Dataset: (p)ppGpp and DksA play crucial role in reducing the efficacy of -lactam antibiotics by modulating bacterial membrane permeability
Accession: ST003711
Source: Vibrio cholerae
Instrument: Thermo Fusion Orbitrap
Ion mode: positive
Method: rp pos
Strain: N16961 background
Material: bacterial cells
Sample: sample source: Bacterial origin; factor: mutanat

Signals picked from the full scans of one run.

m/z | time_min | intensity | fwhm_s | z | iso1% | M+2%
141.091 | 12.60 | 1.1e4 | 16 | - | - | -
167.107 | 12.60 | 1.1e4 | 9 | - | - | -
305.190 | 12.60 | 8.7e3 | 32 | - | - | -
216.129 | 12.60 | 4.6e3 | 14 | - | - | -
196.961 | 12.60 | 3.6e3 | 20 | - | - | -
195.101 | 12.60 | 3.3e3 | 14 | - | - | -
135.023 | 12.63 | 2.7e4 | 53 | - | - | -
247.112 | 12.63 | 4.9e3 | 52 | - | - | -
116.107 | 12.63 | 4.5e3 | 30 | - | - | -
173.961 | 12.63 | 4.0e3 | 23 | - | - | -
222.113 | 12.63 | 3.2e3 | 14 | - | - | -
234.946 | 12.66 | 6.2e3 | 85 | - | - | -
274.939 | 12.66 | 4.5e3 | 28 | - | - | -
199.984 | 12.66 | 3.8e3 | 12 | - | - | -
142.086 | 12.66 | 3.6e3 | 9 | - | - | -
141.055 | 12.66 | 3.4e3 | 21 | - | - | -
150.006 | 12.69 | 1.4e4 | 53 | - | - | -
172.979 | 12.69 | 8.0e3 | 18 | - | - | -
479.143 | 12.69 | 6.3e3 | 84 | - | - | -
151.007 | 12.69 | 5.7e3 | 19 | - | - | -
158.003 | 12.69 | 5.5e3 | 27 | - | - | -
594.158 | 12.69 | 4.4e3 | 27 | - | - | -
129.054 | 12.69 | 4.2e3 | 21 | - | - | -
145.086 | 12.69 | 3.7e3 | 50 | - | - | -
88.039 | 12.69 | 3.4e3 | 32 | - | - | -
115.087 | 12.69 | 3.2e3 | 14 | - | - | -
149.997 | 12.72 | 1.4e4 | 73 | - | - | -
178.964 | 12.72 | 4.1e3 | 19 | - | - | -
289.237 | 12.72 | 3.7e3 | 18 | - | - | -
173.081 | 12.75 | 5.4e3 | 82 | - | - | -
191.179 | 12.75 | 4.9e3 | 14 | - | - | -
430.089 | 12.75 | 4.7e3 | 14 | - | - | -
216.996 | 12.75 | 4.4e3 | 39 | - | - | -
387.096 | 12.75 | 3.9e3 | 21 | - | - | -
207.211 | 12.75 | 3.8e3 | 12 | - | - | -
142.035 | 12.75 | 3.4e3 | 14 | - | - | -
239.076 | 12.78 | 3.0e3 | 12 | - | - | -
129.054 | 12.81 | 5.3e3 | 19 | - | - | -
352.282 | 12.81 | 4.7e3 | 16 | - | - | -
345.222 | 12.81 | 3.8e3 | 27 | - | - | -
267.232 | 12.81 | 3.7e3 | 46 | - | - | -
164.136 | 12.81 | 3.4e3 | 12 | - | - | -
203.059 | 12.81 | 3.4e3 | 16 | - | - | -
231.011 | 12.84 | 6.6e3 | 39 | - | - | -
223.096 | 12.87 | 4.3e3 | 32 | - | - | -
178.036 | 12.87 | 4.2e3 | 45 | - | - | -
173.985 | 12.87 | 4.1e3 | 16 | - | - | -
144.102 | 12.87 | 4.0e3 | 41 | - | - | -
203.143 | 12.90 | 4.4e3 | 27 | - | - | -
104.079 | 12.90 | 4.0e3 | 9 | - | - | -
197.117 | 12.90 | 3.8e3 | 45 | - | - | -
237.146 | 12.90 | 3.6e3 | 19 | - | - | -
131.961 | 12.93 | 3.9e3 | 32 | - | - | -
520.139 | 12.96 | 5.6e3 | 71 | - | - | -
155.070 | 12.96 | 5.4e3 | 34 | - | - | -
158.126 | 12.96 | 4.4e3 | 25 | - | - | -
199.985 | 12.96 | 4.3e3 | 19 | - | - | -
139.050 | 12.96 | 4.1e3 | 27 | - | - | -
327.008 | 12.96 | 4.0e3 | 23 | - | - | -
521.136 | 12.96 | 3.8e3 | 27 | - | - | -
218.183 | 12.96 | 3.7e3 | 12 | - | - | -
179.106 | 13.01 | 4.9e3 | 23 | - | - | -
393.298 | 13.01 | 3.0e3 | 14 | - | - | -
115.039 | 13.04 | 5.9e3 | 34 | - | - | -
151.975 | 13.04 | 4.6e3 | 22 | - | - | -
203.107 | 13.04 | 4.3e3 | 32 | - | - | -
221.084 | 13.04 | 3.7e3 | 48 | - | - | -
617.196 | 13.04 | 3.4e3 | 16 | - | - | -
199.095 | 13.04 | 3.4e3 | 25 | - | - | -
162.991 | 13.07 | 3.3e4 | 14 | - | - | -
148.976 | 13.07 | 2.7e4 | 12 | - | - | -
209.154 | 13.07 | 8.9e3 | 69 | - | - | -
104.034 | 13.07 | 5.5e3 | 32 | - | - | -
263.249 | 13.07 | 5.2e3 | 18 | - | - | -
203.128 | 13.07 | 5.2e3 | 55 | - | - | -
141.066 | 13.07 | 3.5e3 | 25 | - | - | -
141.055 | 13.07 | 3.3e3 | 14 | - | - | -
131.951 | 13.10 | 5.0e3 | 80 | - | - | -
143.082 | 13.10 | 3.8e3 | 34 | - | - | -
265.180 | 13.10 | 3.3e3 | 9 | - | - | -
257.211 | 13.13 | 5.3e3 | 71 | - | - | -
104.079 | 13.13 | 3.9e3 | 16 | - | - | -
278.233 | 13.13 | 3.9e3 | 25 | - | - | -
136.076 | 13.13 | 3.8e3 | 30 | - | - | -
305.252 | 13.13 | 3.8e3 | 52 | - | - | -
195.101 | 13.13 | 3.6e3 | 19 | - | - | -
239.237 | 13.16 | 4.3e3 | 29 | - | - | -
100.084 | 13.16 | 4.0e3 | 27 | - | - | -
449.122 | 13.19 | 5.3e3 | 69 | - | - | -
373.081 | 13.19 | 3.8e3 | 16 | - | - | -
464.131 | 13.19 | 2.7e3 | 11 | - | - | -
173.154 | 13.22 | 4.7e3 | 13 | - | - | -
306.243 | 13.22 | 3.9e3 | 19 | - | - | -
189.127 | 13.22 | 2.8e3 | 9 | - | - | -
167.107 | 13.25 | 1.5e4 | 37 | - | - | -
262.983 | 13.25 | 5.8e3 | 92 | - | - | -
206.067 | 13.25 | 4.5e3 | 36 | - | - | -
175.111 | 13.25 | 3.8e3 | 14 | - | - | -
118.094 | 13.25 | 3.2e3 | 14 | - | - | -
104.071 | 13.28 | 4.8e3 | 61 | - | - | -
115.039 | 13.31 | 6.4e3 | 32 | - | - | -
129.055 | 13.31 | 6.2e3 | 32 | - | - | -
206.198 | 13.31 | 4.3e3 | 23 | - | - | -
159.113 | 13.31 | 3.9e3 | 22 | - | - | -
239.076 | 13.31 | 3.2e3 | 11 | - | - | -
153.053 | 13.31 | 2.8e3 | 21 | - | - | -
163.148 | 13.34 | 6.2e3 | 66 | - | - | -
172.141 | 13.34 | 5.4e3 | 20 | - | - | -
175.036 | 13.34 | 4.4e3 | 20 | - | - | -
278.183 | 13.34 | 4.1e3 | 46 | - | - | -
250.201 | 13.34 | 3.8e3 | 11 | - | - | -
161.117 | 13.34 | 3.0e3 | 18 | - | - | -
160.097 | 13.37 | 4.2e3 | 23 | - | - | -
369.352 | 13.37 | 3.8e3 | 13 | - | - | -
218.183 | 13.37 | 3.7e3 | 12 | - | - | -
183.102 | 13.40 | 1.0e4 | 61 | - | - | -
316.133 | 13.40 | 5.1e3 | 66 | - | - | -
225.148 | 13.40 | 4.1e3 | 39 | - | - | -
272.230 | 13.40 | 3.4e3 | 14 | - | - | -
597.678 | 13.43 | 3.9e3 | 32 | - | - | -
90.948 | 13.43 | 3.3e3 | 25 | - | - | -
167.107 | 13.46 | 1.1e4 | 16 | - | - | -
129.066 | 13.46 | 4.4e3 | 46 | - | - | -
175.097 | 13.46 | 4.0e3 | 14 | - | - | -
86.105 | 13.46 | 3.4e3 | 25 | - | - | -
165.091 | 13.52 | 2.9e4 | 46 | - | - | -
252.189 | 13.52 | 4.3e3 | 28 | - | - | -
179.179 | 13.52 | 3.3e3 | 25 | - | - | -
201.185 | 13.55 | 4.2e3 | 23 | - | - | -
251.237 | 13.55 | 4.2e3 | 22 | - | - | -
181.084 | 13.55 | 3.3e3 | 36 | - | - | -
175.111 | 13.55 | 3.1e3 | 14 | - | - | -
223.160 | 13.58 | 4.8e3 | 11 | - | - | -
172.992 | 13.58 | 4.1e3 | 14 | - | - | -
306.243 | 13.58 | 4.0e3 | 27 | - | - | -
235.190 | 13.58 | 3.8e3 | 18 | - | - | -
112.076 | 13.58 | 3.5e3 | 30 | - | - | -
194.147 | 13.58 | 3.2e3 | 16 | - | - | -
118.094 | 13.58 | 3.1e3 | 9 | - | - | -
263.249 | 13.58 | 3.1e3 | 11 | - | - | -
289.237 | 13.61 | 3.4e3 | 16 | - | - | -
203.059 | 13.61 | 3.4e3 | 32 | - | - | -
103.039 | 13.61 | 2.9e3 | 18 | - | - | -
373.081 | 13.64 | 4.2e3 | 23 | - | - | -
236.209 | 13.64 | 3.7e3 | 11 | - | - | -
185.081 | 13.67 | 2.7e3 | 12 | - | - | -
103.978 | 13.70 | 3.4e3 | 20 | - | - | -
200.201 | 13.70 | 3.0e3 | 9 | - | - | -
203.128 | 13.73 | 4.2e3 | 16 | - | - | -
446.135 | 13.79 | 5.3e3 | 12 | - | - | -
431.086 | 13.79 | 4.3e3 | 48 | - | - | -
375.102 | 13.79 | 3.3e3 | 12 | - | - | -
239.149 | 13.82 | 3.9e3 | 23 | - | - | -
148.976 | 13.85 | 3.0e4 | 41 | - | - | -
165.091 | 13.85 | 2.7e4 | 7 | - | - | -
195.099 | 13.85 | 3.5e3 | 19 | - | - | -
